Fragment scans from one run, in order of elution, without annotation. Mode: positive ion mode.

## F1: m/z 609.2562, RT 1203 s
109.1020 [54]
135.1178 [100]
149.1410 [66]
199.1548 [52]
211.1310 [45]
213.1662 [70]
271.2361 [45]
281.2268 [55]
285.2233 [58]
289.2487 [77]
303.2337 [64]
305.2483 [48]
591.2606 [77]
591.4728 [64]

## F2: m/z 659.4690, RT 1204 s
161.1283 [9]
187.1590 [9]
257.2218 [15]
275.2326 [18]
285.2205 [33]
286.2253 [9]
287.2303 [10]
301.2111 [17]
302.2140 [12]
303.2329 [100]
304.2338 [18]
321.2392 [30]
322.2542 [11]
339.2534 [12]

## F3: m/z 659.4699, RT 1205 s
109.1018 [7]
267.2137 [7]
275.2347 [16]
285.2195 [22]
286.2218 [6]
301.2242 [11]
302.2200 [7]
303.2292 [100]
304.2396 [14]
307.2252 [9]
319.2250 [9]
321.2405 [24]
322.2492 [8]
623.4438 [6]

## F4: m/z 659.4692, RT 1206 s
255.2142 [9]
267.2113 [6]
275.2361 [23]
285.2194 [21]
301.2186 [12]
302.2228 [7]
303.2309 [100]
304.2337 [29]
307.2214 [12]
319.2266 [9]
321.2458 [21]
322.2398 [7]
323.2447 [7]
337.2439 [6]

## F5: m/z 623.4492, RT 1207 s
81.0681 [8]
109.1013 [14]
145.0985 [8]
149.1305 [8]
159.1158 [16]
161.1284 [18]
173.1301 [19]
257.2075 [8]
285.2228 [16]
287.2430 [18]
301.2173 [14]
303.2329 [100]
304.2335 [28]
319.2192 [11]

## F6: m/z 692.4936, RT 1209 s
143.1045 [10]
145.0916 [10]
251.1976 [14]
261.1848 [13]
285.2203 [17]
291.2364 [12]
301.2205 [31]
303.2310 [100]
304.2320 [25]
319.2245 [51]
320.2287 [13]
321.2354 [9]
337.2378 [70]
338.2429 [16]

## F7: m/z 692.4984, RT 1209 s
251.2010 [16]
261.1804 [10]
279.2042 [7]
285.2294 [12]
301.2165 [21]
302.2291 [9]
303.2310 [100]
304.2328 [22]
304.2797 [7]
319.2259 [32]
320.2271 [7]
337.2388 [71]
338.2375 [9]
338.2743 [7]

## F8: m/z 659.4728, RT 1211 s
109.1027 [6]
257.2201 [6]
275.2343 [13]
285.2202 [29]
289.2186 [6]
301.2115 [12]
303.2321 [100]
304.2361 [34]
319.2199 [10]
321.2422 [31]
322.2448 [7]
337.2432 [6]
339.2566 [6]
641.4627 [5]

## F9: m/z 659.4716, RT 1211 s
133.1040 [5]
161.1369 [4]
189.1631 [6]
275.2354 [11]
285.2183 [22]
286.2261 [5]
301.2130 [6]
303.2313 [100]
304.2346 [20]
305.2428 [4]
321.2425 [22]
322.2502 [5]
623.4615 [5]
641.4673 [4]

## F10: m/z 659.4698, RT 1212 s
133.1008 [6]
147.1169 [4]
257.2278 [5]
267.2123 [4]
275.2384 [13]
285.2203 [19]
301.2111 [4]
303.2318 [100]
304.2347 [26]
305.2428 [5]
319.2343 [4]
321.2415 [22]
322.2480 [6]
641.4731 [5]

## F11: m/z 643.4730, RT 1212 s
109.1008 [12]
149.1283 [12]
177.1284 [9]
257.2257 [11]
285.2196 [20]
287.2422 [12]
301.2186 [10]
303.2282 [100]
304.2351 [26]
305.2448 [23]
319.2248 [11]
320.2172 [11]
321.2431 [16]
625.4837 [9]

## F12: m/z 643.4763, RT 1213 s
149.1314 [7]
275.2410 [14]
285.2223 [29]
286.2292 [8]
287.2400 [15]
301.2244 [11]
303.2336 [100]
304.2356 [21]
305.2469 [31]
306.2547 [13]
319.2327 [12]
321.2368 [30]
625.4722 [8]
625.5292 [7]

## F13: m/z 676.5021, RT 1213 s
275.2549 [8]
285.2287 [22]
301.2209 [10]
303.2308 [100]
304.2315 [21]
319.2268 [31]
319.2861 [10]
320.2286 [10]
321.2444 [44]
322.2368 [10]
337.2460 [22]
623.4474 [7]
625.4833 [9]
641.4855 [11]

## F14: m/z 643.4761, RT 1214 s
149.1290 [10]
177.1267 [7]
257.2208 [7]
275.2355 [20]
285.2222 [24]
287.2360 [13]
301.2171 [8]
303.2313 [100]
304.2367 [22]
305.2470 [36]
306.2474 [12]
319.2313 [8]
321.2402 [26]
322.2462 [10]

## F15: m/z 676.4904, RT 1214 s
261.1906 [8]
285.2249 [9]
301.2187 [16]
303.2314 [100]
304.2363 [16]
317.2109 [10]
319.2254 [22]
321.2403 [45]
322.2465 [12]
337.2359 [26]
339.2534 [10]
623.4689 [10]
641.4708 [7]
642.4937 [7]

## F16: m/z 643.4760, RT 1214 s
109.0989 [8]
149.1317 [7]
163.1476 [8]
177.1283 [6]
257.2253 [7]
275.2340 [18]
285.2231 [16]
287.2385 [12]
303.2323 [100]
304.2347 [21]
305.2481 [37]
306.2541 [6]
321.2410 [26]
625.4820 [6]

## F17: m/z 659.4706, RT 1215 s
161.1300 [4]
189.1638 [7]
257.2279 [4]
275.2351 [7]
285.2157 [16]
286.2246 [4]
287.2323 [3]
303.2301 [100]
304.2348 [18]
319.2179 [3]
321.2415 [22]
322.2469 [5]
623.4586 [4]
641.4465 [3]

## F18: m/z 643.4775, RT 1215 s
149.1332 [9]
163.1463 [8]
177.1283 [7]
257.2288 [6]
275.2367 [20]
285.2207 [24]
287.2367 [13]
303.2328 [100]
304.2363 [22]
305.2477 [37]
306.2485 [7]
321.2408 [27]
322.2483 [5]
625.4737 [7]

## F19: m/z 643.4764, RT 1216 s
149.1320 [6]
159.1185 [5]
177.1264 [5]
257.2288 [8]
275.2370 [15]
285.2197 [21]
287.2383 [9]
303.2319 [100]
304.2368 [24]
305.2469 [38]
306.2484 [9]
321.2404 [26]
322.2443 [6]
625.4873 [6]

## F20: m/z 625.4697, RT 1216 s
145.1014 [20]
159.1138 [15]
161.1317 [20]
163.1485 [16]
189.1626 [22]
257.2202 [14]
269.2287 [26]
275.2404 [22]
285.2189 [24]
287.2341 [47]
303.2323 [100]
304.2337 [20]
305.2489 [68]
609.4795 [20]

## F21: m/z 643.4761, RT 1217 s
109.1015 [7]
149.1325 [6]
163.1516 [5]
177.1276 [6]
275.2359 [16]
285.2218 [20]
287.2378 [12]
303.2320 [100]
304.2348 [22]
305.2474 [31]
306.2508 [9]
321.2417 [25]
322.2430 [7]
625.4825 [5]

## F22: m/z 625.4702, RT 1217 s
109.0998 [23]
119.0839 [31]
149.1303 [28]
159.1193 [29]
161.1306 [24]
163.1461 [21]
275.2387 [28]
285.2206 [36]
287.2377 [79]
301.2174 [21]
303.2328 [100]
304.2346 [28]
305.2436 [62]
609.4805 [21]

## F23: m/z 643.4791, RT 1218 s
149.1350 [5]
163.1463 [7]
257.2262 [10]
275.2379 [15]
285.2204 [22]
286.2250 [6]
287.2379 [11]
303.2316 [100]
304.2362 [20]
305.2454 [38]
306.2508 [6]
321.2427 [22]
322.2420 [7]
625.4804 [5]

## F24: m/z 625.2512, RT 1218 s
81.0690 [21]
109.0995 [25]
159.1185 [28]
163.1463 [32]
257.2220 [20]
269.2304 [27]
271.2398 [21]
275.2377 [34]
285.2129 [30]
287.2332 [63]
301.2092 [55]
303.2317 [100]
304.2366 [36]
305.2452 [67]

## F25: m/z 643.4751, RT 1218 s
109.1009 [6]
149.1306 [9]
163.1485 [7]
177.1275 [7]
257.2231 [7]
275.2365 [19]
285.2220 [20]
287.2375 [14]
303.2315 [100]
304.2349 [24]
305.2471 [33]
306.2478 [9]
321.2430 [28]
625.4828 [6]

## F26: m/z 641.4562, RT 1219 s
109.1014 [6]
163.1456 [7]
177.1271 [8]
257.2273 [9]
275.2370 [14]
285.2219 [26]
287.2379 [9]
301.2136 [6]
303.2323 [100]
304.2388 [15]
305.2471 [27]
319.2312 [10]
321.2424 [24]
625.4879 [7]

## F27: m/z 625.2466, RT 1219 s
149.1326 [26]
159.1166 [44]
161.1337 [26]
173.1378 [26]
269.2261 [26]
271.2414 [47]
275.2326 [38]
285.2178 [46]
287.2339 [60]
301.2252 [53]
303.2284 [100]
305.2448 [31]
319.2336 [29]
609.4710 [25]

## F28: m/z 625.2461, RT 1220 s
109.1044 [23]
119.0886 [28]
159.1175 [37]
161.1306 [25]
163.1473 [27]
189.1594 [23]
271.2451 [29]
285.2218 [28]
287.2392 [47]
301.2187 [52]
303.2332 [100]
304.2293 [23]
305.2456 [36]
623.4651 [23]

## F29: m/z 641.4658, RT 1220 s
149.1337 [5]
163.1469 [7]
177.1258 [8]
257.2250 [14]
275.2368 [19]
285.2224 [31]
287.2364 [12]
301.2123 [9]
303.2312 [100]
304.2337 [19]
305.2466 [26]
319.2180 [6]
321.2421 [25]
625.4792 [7]

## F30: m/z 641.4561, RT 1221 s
119.0853 [8]
149.1338 [7]
159.1202 [6]
257.2246 [14]
275.2353 [15]
285.2226 [26]
287.2352 [12]
301.2146 [9]
303.2326 [100]
304.2352 [18]
305.2466 [24]
319.2184 [10]
321.2406 [30]
322.2446 [6]

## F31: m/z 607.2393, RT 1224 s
81.0717 [61]
95.0858 [40]
119.0850 [47]
145.0978 [43]
161.1306 [57]
163.1475 [53]
267.2076 [57]
269.2256 [89]
285.2244 [80]
287.2377 [100]
289.2468 [45]
303.2234 [76]
305.2438 [75]
591.4788 [62]

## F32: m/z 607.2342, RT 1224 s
127.1102 [31]
159.1162 [39]
161.1289 [41]
189.1634 [31]
213.1614 [45]
215.1854 [33]
269.2261 [37]
285.2083 [47]
287.2356 [100]
288.2474 [38]
301.2202 [42]
303.2303 [32]
305.2537 [84]
591.4786 [78]

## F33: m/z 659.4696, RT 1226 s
81.0713 [7]
215.1717 [6]
267.2030 [7]
275.2364 [10]
285.2165 [16]
287.2439 [7]
301.2152 [8]
303.2298 [100]
304.2378 [23]
305.2447 [12]
319.2181 [11]
321.2415 [44]
322.2419 [11]
337.2383 [8]

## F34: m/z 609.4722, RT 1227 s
109.1020 [27]
159.1157 [50]
161.1376 [25]
163.1491 [32]
213.1607 [24]
267.2117 [24]
269.2231 [62]
271.2417 [24]
285.2205 [31]
287.2399 [100]
289.2535 [25]
303.2251 [23]
591.4854 [49]
609.4792 [30]

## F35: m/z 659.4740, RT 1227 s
161.1327 [4]
257.2250 [8]
275.2369 [14]
276.2394 [5]
285.2238 [22]
286.2130 [5]
301.2163 [7]
303.2301 [100]
304.2335 [28]
307.2315 [5]
321.2410 [40]
322.2458 [10]
337.2378 [5]
623.4649 [6]

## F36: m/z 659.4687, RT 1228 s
159.1123 [3]
161.1281 [4]
231.1718 [3]
257.2251 [3]
275.2344 [13]
285.2213 [12]
303.2317 [100]
304.2342 [20]
321.2435 [37]
322.2431 [9]
623.4529 [6]

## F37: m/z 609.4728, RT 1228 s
95.0868 [23]
109.1002 [35]
125.0979 [24]
159.1212 [25]
163.1487 [33]
189.1571 [27]
269.2269 [39]
285.2207 [40]
287.2350 [100]
288.2456 [28]
289.2503 [26]
305.2488 [22]
591.4757 [80]
592.4745 [29]

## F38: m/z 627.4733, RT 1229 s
109.0992 [12]
159.1171 [13]
187.1502 [14]
215.1862 [15]
255.2118 [53]
256.2129 [11]
273.2180 [14]
283.2018 [23]
287.2292 [11]
301.2150 [100]
302.2177 [21]
303.2278 [16]
305.2429 [17]
591.4830 [12]

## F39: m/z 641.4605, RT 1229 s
163.1501 [11]
275.2398 [14]
283.2063 [13]
285.2202 [28]
287.2331 [26]
301.2132 [53]
302.2186 [13]
303.2310 [100]
304.2378 [13]
305.2466 [53]
319.2267 [85]
320.2278 [19]
321.2449 [27]
623.4694 [13]

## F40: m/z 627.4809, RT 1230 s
109.0998 [17]
147.1155 [12]
163.1475 [13]
201.1605 [15]
213.1685 [10]
255.2109 [68]
256.2115 [11]
257.2256 [14]
273.2179 [14]
283.2123 [20]
301.2158 [100]
302.2208 [31]
303.2316 [14]
591.4770 [14]

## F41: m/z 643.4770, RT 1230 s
257.2241 [7]
275.2368 [25]
285.2218 [24]
286.2256 [7]
287.2388 [10]
301.2189 [13]
303.2317 [100]
304.2342 [27]
305.2463 [28]
306.2497 [12]
319.2306 [19]
320.2342 [10]
321.2404 [28]
322.2490 [7]

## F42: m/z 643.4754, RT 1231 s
109.1011 [5]
205.1585 [5]
257.2271 [7]
275.2346 [19]
285.2219 [25]
286.2250 [5]
287.2372 [8]
301.2149 [5]
303.2315 [100]
304.2346 [24]
305.2462 [22]
306.2495 [5]
319.2275 [6]
321.2415 [20]

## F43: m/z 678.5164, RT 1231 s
275.2348 [16]
285.2260 [25]
287.2319 [14]
301.2176 [13]
303.2331 [100]
304.2392 [29]
305.2460 [33]
319.2263 [27]
320.2273 [13]
321.2431 [42]
322.2511 [22]
337.2304 [20]
625.4890 [17]
643.4939 [19]

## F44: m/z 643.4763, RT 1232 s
109.1018 [4]
177.1269 [5]
205.1599 [4]
257.2286 [6]
275.2366 [19]
285.2215 [22]
286.2261 [5]
287.2379 [8]
303.2323 [100]
304.2354 [25]
305.2463 [19]
306.2491 [4]
321.2411 [21]
607.4713 [5]

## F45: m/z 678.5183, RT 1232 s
275.2364 [16]
285.2267 [19]
287.2307 [11]
301.2155 [9]
303.2324 [100]
304.2341 [34]
305.2491 [27]
319.2234 [22]
320.2393 [7]
321.2421 [53]
322.2481 [20]
337.2349 [11]
625.4696 [16]
643.4929 [8]

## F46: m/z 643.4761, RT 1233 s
109.1017 [4]
177.1290 [5]
257.2278 [5]
275.2366 [17]
285.2207 [21]
286.2242 [4]
287.2357 [7]
303.2316 [100]
304.2356 [20]
305.2459 [17]
306.2504 [4]
321.2420 [20]
322.2454 [4]
607.4662 [4]

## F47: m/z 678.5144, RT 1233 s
275.2273 [20]
285.2205 [19]
287.2396 [13]
303.2329 [100]
304.2360 [22]
305.2416 [27]
306.2513 [10]
319.2232 [11]
321.2420 [43]
322.2402 [17]
339.2495 [10]
607.4604 [13]
625.4824 [9]
643.4907 [17]

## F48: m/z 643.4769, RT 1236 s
109.1026 [4]
177.1280 [5]
205.1586 [4]
257.2276 [4]
275.2375 [19]
285.2209 [21]
286.2235 [5]
287.2365 [7]
303.2323 [100]
304.2353 [21]
305.2462 [17]
321.2420 [18]
322.2454 [4]
607.4675 [4]

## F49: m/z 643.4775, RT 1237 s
109.1023 [3]
177.1276 [5]
205.1594 [3]
257.2281 [5]
275.2375 [17]
285.2213 [21]
286.2247 [4]
287.2368 [7]
303.2318 [100]
304.2347 [19]
305.2468 [17]
306.2503 [3]
321.2430 [18]
322.2458 [4]

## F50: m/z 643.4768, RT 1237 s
109.1016 [3]
177.1270 [5]
205.1582 [4]
257.2260 [5]
275.2366 [17]
285.2210 [21]
286.2235 [5]
287.2362 [8]
303.2314 [100]
304.2341 [19]
305.2458 [16]
306.2507 [3]
321.2415 [18]
607.4709 [3]

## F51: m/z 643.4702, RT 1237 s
109.1007 [4]
177.1279 [5]
205.1573 [4]
257.2257 [5]
275.2366 [19]
285.2215 [22]
286.2243 [4]
287.2345 [7]
303.2311 [100]
304.2349 [20]
305.2455 [16]
306.2476 [4]
321.2412 [20]
322.2444 [4]

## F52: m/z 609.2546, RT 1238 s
125.0974 [23]
159.1165 [33]
161.1396 [23]
163.1523 [31]
189.1633 [28]
213.1609 [23]
269.2269 [38]
285.2139 [35]
287.2359 [89]
289.2576 [28]
305.2497 [36]
591.2611 [100]
591.4732 [36]
592.2617 [39]

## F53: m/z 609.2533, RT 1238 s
147.1166 [22]
149.1339 [37]
159.1181 [54]
163.1501 [37]
269.2296 [26]
285.2206 [25]
287.2374 [44]
289.2503 [25]
303.2299 [22]
305.2463 [29]
591.2547 [100]
591.4681 [48]
592.2681 [40]
592.4937 [22]

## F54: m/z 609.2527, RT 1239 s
95.0859 [18]
145.1057 [15]
149.1341 [21]
159.1159 [31]
163.1478 [18]
269.2263 [40]
271.2338 [17]
287.2395 [31]
289.2496 [25]
305.2485 [30]
531.2372 [16]
591.2579 [100]
591.4772 [31]
592.2668 [52]

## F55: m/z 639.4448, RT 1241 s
149.1316 [18]
159.1196 [19]
161.1322 [20]
275.2346 [20]
285.2181 [30]
287.2379 [36]
299.1979 [16]
301.2159 [34]
303.2295 [100]
305.2412 [18]
317.2114 [21]
319.2262 [40]
321.2451 [18]
335.2257 [18]

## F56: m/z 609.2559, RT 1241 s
95.0871 [11]
149.1298 [15]
159.1162 [18]
163.1460 [12]
213.1870 [11]
269.2292 [22]
287.2338 [31]
288.2393 [13]
305.2453 [16]
591.2518 [100]
591.4689 [21]
592.2626 [35]
592.3486 [11]
592.4762 [12]

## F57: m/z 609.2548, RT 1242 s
149.1313 [27]
159.1190 [18]
163.1512 [23]
189.1619 [17]
269.2232 [28]
287.2418 [27]
289.2430 [23]
303.2455 [19]
305.2429 [17]
531.2327 [16]
559.2374 [15]
591.2565 [100]
591.4625 [19]
592.2553 [33]

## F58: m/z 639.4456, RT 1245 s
159.1209 [16]
261.2036 [17]
273.2263 [19]
275.2319 [25]
285.2237 [29]
287.2357 [38]
289.2200 [17]
301.2146 [100]
302.2281 [20]
303.2324 [81]
317.2111 [15]
319.2250 [49]
335.2266 [14]
621.4372 [21]

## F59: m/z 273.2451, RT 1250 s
69.0697 [31]
81.0705 [85]
83.0853 [33]
93.0694 [67]
95.0855 [100]
105.0697 [26]
107.0863 [69]
109.1007 [68]
121.1016 [76]
123.1171 [43]
135.1173 [57]
147.1177 [27]
149.1324 [66]
161.1323 [32]

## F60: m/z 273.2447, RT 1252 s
69.0700 [30]
81.0696 [100]
93.0702 [89]
95.0856 [86]
107.0851 [98]
109.1020 [85]
121.1015 [66]
123.1167 [62]
135.1167 [50]
149.1328 [73]
161.1350 [23]
175.1494 [22]
203.1806 [22]
217.1967 [22]

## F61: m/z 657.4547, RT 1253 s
251.2063 [14]
261.1782 [27]
273.2173 [12]
279.2018 [17]
283.2095 [13]
291.2336 [19]
293.2092 [15]
301.2123 [47]
303.2283 [43]
319.2264 [62]
320.2330 [13]
321.2348 [15]
337.2373 [100]
338.2371 [17]

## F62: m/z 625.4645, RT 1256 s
119.0884 [12]
123.1145 [11]
147.1239 [12]
159.1167 [14]
285.2213 [19]
299.1972 [13]
301.2162 [29]
302.2126 [18]
303.2322 [100]
304.2386 [21]
305.2505 [19]
321.2347 [12]
423.3312 [12]
607.4879 [12]

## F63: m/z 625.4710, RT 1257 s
143.1060 [8]
147.1154 [11]
149.1320 [7]
161.1360 [14]
257.1972 [6]
285.2306 [10]
287.2390 [9]
301.2176 [20]
302.2202 [11]
303.2308 [100]
304.2380 [20]
321.2477 [7]
607.4617 [9]
625.4785 [18]

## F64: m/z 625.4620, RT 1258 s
125.0961 [10]
143.1052 [9]
147.1331 [7]
149.1345 [6]
187.1429 [7]
267.2058 [7]
283.2000 [8]
285.2228 [12]
287.2348 [9]
301.2166 [10]
303.2280 [100]
304.2327 [37]
319.2147 [8]
607.4666 [14]

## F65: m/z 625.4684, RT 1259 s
97.1030 [7]
109.1032 [6]
119.0854 [8]
135.1114 [7]
161.1305 [9]
194.1987 [6]
285.2242 [12]
287.2382 [5]
301.2134 [12]
303.2320 [100]
304.2315 [24]
305.2400 [12]
607.4869 [6]
608.4794 [7]

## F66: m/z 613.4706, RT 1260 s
95.0862 [23]
113.0978 [20]
119.0867 [16]
163.1510 [10]
173.1334 [9]
255.2146 [22]
273.2201 [100]
274.2219 [11]
287.2358 [10]
291.2328 [89]
292.2282 [23]
305.2468 [28]
309.2477 [13]
595.4699 [11]

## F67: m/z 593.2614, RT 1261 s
121.1059 [29]
159.1150 [24]
163.1706 [30]
165.1230 [27]
211.1387 [29]
267.2128 [59]
269.2245 [37]
271.2404 [27]
285.2173 [27]
287.2351 [27]
574.4746 [30]
591.2615 [100]
591.4313 [26]

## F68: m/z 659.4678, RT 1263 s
81.0656 [7]
257.2267 [8]
273.2082 [7]
275.2446 [16]
285.2192 [12]
301.2034 [15]
301.2301 [18]
303.2298 [100]
304.2323 [18]
307.2269 [9]
319.2280 [9]
321.2443 [35]
322.2403 [8]
623.4445 [10]

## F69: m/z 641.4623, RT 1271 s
95.0844 [13]
109.1005 [40]
127.1122 [13]
161.1355 [17]
259.2047 [23]
269.2254 [30]
283.2097 [15]
285.2201 [25]
287.2404 [100]
288.2399 [21]
291.2327 [17]
301.2128 [76]
303.2318 [39]
319.2285 [76]

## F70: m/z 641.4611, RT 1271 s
109.1009 [24]
119.0845 [15]
161.1335 [23]
269.2279 [17]
270.2248 [13]
285.2253 [15]
287.2353 [100]
288.2405 [26]
291.2336 [20]
301.2154 [48]
303.2334 [35]
305.2475 [16]
319.2231 [51]
337.2397 [13]

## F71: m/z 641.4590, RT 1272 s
109.1001 [30]
159.1206 [14]
161.1327 [22]
189.1622 [14]
205.1553 [15]
269.2276 [34]
287.2389 [100]
288.2423 [18]
291.2284 [25]
301.2156 [57]
303.2324 [42]
305.2457 [19]
319.2234 [55]
320.2254 [22]

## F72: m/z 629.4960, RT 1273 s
149.1357 [12]
159.1164 [12]
163.1504 [15]
177.1332 [12]
179.1419 [16]
271.2405 [60]
287.2433 [30]
289.2511 [99]
290.2640 [17]
305.2459 [43]
306.2541 [26]
307.2648 [100]
308.2701 [16]
325.2735 [16]

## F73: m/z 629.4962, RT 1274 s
95.0840 [16]
149.1320 [15]
161.1326 [14]
177.1271 [18]
189.1614 [14]
271.2418 [45]
287.2360 [27]
289.2541 [100]
290.2560 [21]
305.2481 [52]
306.2548 [20]
307.2639 [100]
308.2648 [27]
325.2746 [16]

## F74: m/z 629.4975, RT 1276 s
149.1320 [15]
161.1332 [9]
163.1485 [17]
177.1270 [9]
179.1436 [9]
271.2419 [43]
272.2419 [9]
287.2363 [13]
289.2518 [100]
290.2571 [19]
305.2465 [47]
306.2471 [11]
307.2608 [79]
308.2693 [18]

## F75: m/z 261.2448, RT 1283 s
69.0689 [20]
81.0696 [52]
91.0577 [11]
93.0703 [67]
95.0857 [46]
97.1024 [13]
105.0697 [10]
107.0855 [65]
109.1021 [29]
121.1012 [100]
135.1162 [24]
149.1322 [28]
150.1349 [15]
163.1472 [14]

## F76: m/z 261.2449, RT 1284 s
69.0699 [19]
77.0366 [7]
79.0549 [13]
81.0698 [41]
83.0871 [8]
93.0702 [61]
95.0854 [36]
107.0849 [48]
109.1014 [19]
121.1015 [100]
122.1052 [10]
135.1191 [12]
149.1335 [23]
163.1498 [12]

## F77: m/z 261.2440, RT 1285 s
67.0540 [8]
69.0692 [17]
79.0550 [16]
81.0702 [51]
83.0852 [8]
93.0711 [61]
95.0858 [38]
107.0853 [44]
109.1016 [22]
121.1019 [100]
122.1054 [11]
135.1185 [12]
149.1336 [29]
163.1465 [12]

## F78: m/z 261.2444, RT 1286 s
67.0539 [9]
69.0702 [15]
79.0544 [10]
81.0699 [55]
83.0849 [9]
93.0702 [56]
95.0861 [27]
107.0863 [41]
109.1018 [21]
121.1015 [100]
123.1179 [8]
135.1171 [14]
149.1329 [26]
163.1476 [12]

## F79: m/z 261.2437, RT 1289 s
67.0529 [9]
69.0694 [20]
79.0549 [15]
81.0700 [49]
91.0558 [7]
93.0702 [52]
95.0866 [31]
107.0864 [43]
109.1016 [21]
121.1018 [100]
122.1031 [11]
135.1207 [8]
149.1326 [36]
163.1517 [8]

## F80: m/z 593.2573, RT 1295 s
119.0900 [22]
160.1165 [21]
187.1617 [20]
217.2059 [19]
245.2202 [21]
269.1314 [27]
269.2397 [27]
285.2193 [19]
287.2426 [32]
301.2707 [25]
303.2330 [33]
307.2497 [20]
533.2459 [100]
573.4883 [21]

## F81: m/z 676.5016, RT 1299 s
159.1190 [10]
251.1963 [20]
261.1907 [14]
279.1899 [13]
291.2262 [24]
293.2068 [13]
301.2169 [54]
302.2131 [15]
305.2509 [14]
319.2258 [58]
320.2266 [29]
337.2370 [100]
338.2382 [34]
339.2575 [11]

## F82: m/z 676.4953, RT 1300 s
189.1217 [9]
251.1980 [16]
279.1899 [15]
291.2292 [10]
292.2194 [9]
301.2165 [41]
302.2276 [14]
303.2318 [13]
317.2076 [12]
319.2276 [67]
320.2223 [19]
321.2418 [10]
337.2375 [100]
338.2435 [21]

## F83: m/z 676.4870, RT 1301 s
251.2023 [20]
252.1926 [8]
261.1809 [10]
261.2115 [9]
275.2276 [10]
291.2281 [13]
293.2205 [8]
301.2120 [39]
302.2212 [12]
303.2283 [16]
319.2258 [61]
320.2282 [18]
337.2356 [100]
338.2291 [25]

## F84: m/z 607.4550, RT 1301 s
145.1003 [14]
149.1298 [24]
159.1166 [41]
161.1337 [18]
163.1504 [20]
209.1605 [14]
283.2053 [18]
285.2206 [29]
287.2439 [13]
289.2614 [18]
301.2141 [59]
303.2318 [100]
304.2349 [24]
305.2429 [45]

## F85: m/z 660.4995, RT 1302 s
93.0739 [6]
123.1223 [6]
159.1203 [10]
245.1473 [6]
283.2094 [6]
285.2209 [12]
289.2505 [11]
301.2192 [23]
303.2325 [100]
304.2353 [26]
305.2443 [15]
306.3058 [6]
321.2099 [6]
609.4576 [6]

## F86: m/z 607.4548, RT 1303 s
81.0707 [17]
109.1003 [11]
145.1034 [13]
149.1327 [16]
159.1178 [36]
161.1323 [24]
163.1482 [20]
209.1531 [14]
285.2211 [22]
287.2325 [13]
301.2161 [51]
303.2317 [100]
304.2346 [19]
305.2449 [38]

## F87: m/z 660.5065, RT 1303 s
145.1026 [6]
159.1249 [7]
163.1519 [5]
209.1516 [5]
283.1996 [6]
285.2168 [8]
301.2159 [14]
301.2709 [9]
303.2316 [100]
304.2335 [23]
305.2550 [16]
321.2418 [6]
323.2536 [6]
609.4708 [6]

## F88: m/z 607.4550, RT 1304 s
81.0702 [11]
145.1003 [11]
149.1341 [11]
159.1169 [38]
161.1329 [18]
163.1487 [14]
285.2229 [17]
289.2530 [17]
301.2139 [40]
302.2195 [10]
303.2318 [100]
304.2341 [23]
305.2470 [29]
306.2517 [10]

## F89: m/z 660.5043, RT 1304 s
159.1177 [8]
161.1306 [7]
163.1507 [5]
209.1566 [4]
283.2112 [5]
285.2276 [12]
287.2366 [7]
301.2162 [17]
302.2227 [5]
303.2310 [100]
304.2353 [22]
305.2409 [16]
319.2206 [5]
607.4609 [6]

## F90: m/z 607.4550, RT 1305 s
81.0698 [16]
121.1001 [10]
145.1010 [17]
149.1342 [15]
159.1179 [42]
161.1329 [18]
163.1490 [18]
173.1319 [10]
285.2207 [23]
289.2512 [16]
301.2151 [40]
303.2320 [100]
304.2346 [20]
305.2475 [35]

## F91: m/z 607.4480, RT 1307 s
81.0703 [13]
95.0872 [12]
145.1017 [16]
149.1343 [13]
159.1164 [38]
161.1335 [16]
163.1496 [12]
285.2216 [20]
289.2538 [14]
301.2154 [35]
302.2193 [12]
303.2314 [100]
304.2334 [28]
305.2471 [36]

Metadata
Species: Eremophila margarethae
Instrument: micrOTOF-Q II
Setting: eremean
Material: leaf extract
Phylogenetic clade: h10
Data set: Plant tribe Myoporeae: 291 species and subspecies
